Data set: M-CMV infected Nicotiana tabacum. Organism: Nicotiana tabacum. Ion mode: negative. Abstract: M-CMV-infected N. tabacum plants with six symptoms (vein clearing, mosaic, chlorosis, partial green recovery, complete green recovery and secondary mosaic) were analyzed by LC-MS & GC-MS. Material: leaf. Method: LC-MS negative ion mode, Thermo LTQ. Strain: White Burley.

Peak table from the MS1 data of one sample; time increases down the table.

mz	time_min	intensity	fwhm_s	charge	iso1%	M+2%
224.1	1.37	1.3e3	3	-	-	-
286.8	1.37	1.2e3	3	-	-	-
304.2	1.37	9.8e2	4	-	-	-
342.1	1.37	9.5e2	2	-	-	-
234.2	1.37	8.6e2	3	-	-	-
769.0	1.37	6.6e2	3	-	-	-
478.0	1.37	6.4e2	2	-	-	-
433.3	1.37	5.5e2	2	-	-	-
273.1	1.37	5.1e2	6	-	-	-
281.1	1.38	5.3e3	2	1	15	-
399.2	1.38	4.7e3	2	1	27	15
522.3	1.38	7.9e2	3	-	-	-
415.2	1.38	7.1e2	3	-	-	-
205.1	1.39	3.3e3	2	1	23	-
309.2	1.39	2.3e3	2	-	-	-
266.9	1.39	2.3e3	2	-	-	-
481.3	1.39	9.3e2	1	-	-	-
374.1	1.39	9.3e2	2	-	-	-
423.3	1.39	8.9e2	2	-	-	-
295.1	1.39	8.0e2	2	-	-	-
366.3	1.39	8.0e2	2	-	-	-
771.4	1.39	5.9e2	3	-	-	-
419.2	1.39	5.8e2	3	-	-	-
381.1	1.39	5.2e2	4	-	-	-
344.1	1.39	3.3e3	2	1	37	-
220.1	1.39	1.5e3	5	-	-	-
319.3	1.39	1.0e3	3	-	-	-
320.1	1.39	8.4e2	3	-	-	-
265.1	1.39	7.2e2	4	-	-	-
321.2	1.39	7.2e2	2	-	-	-
365.2	1.39	7.2e2	4	-	-	-
324.2	1.40	9.3e2	3	-	-	-
294.4	1.40	7.4e2	3	-	-	-
301.1	1.40	7.1e2	3	-	-	-
226.1	1.40	6.3e2	3	-	-	-
341.1	1.41	3.2e3	2	1	21	-
727.2	1.41	8.8e2	2	1	28	-
193.0	1.42	4.4e3	4	-	-	-
323.2	1.42	1.8e3	3	-	-	-
222.2	1.42	1.3e3	5	-	-	-
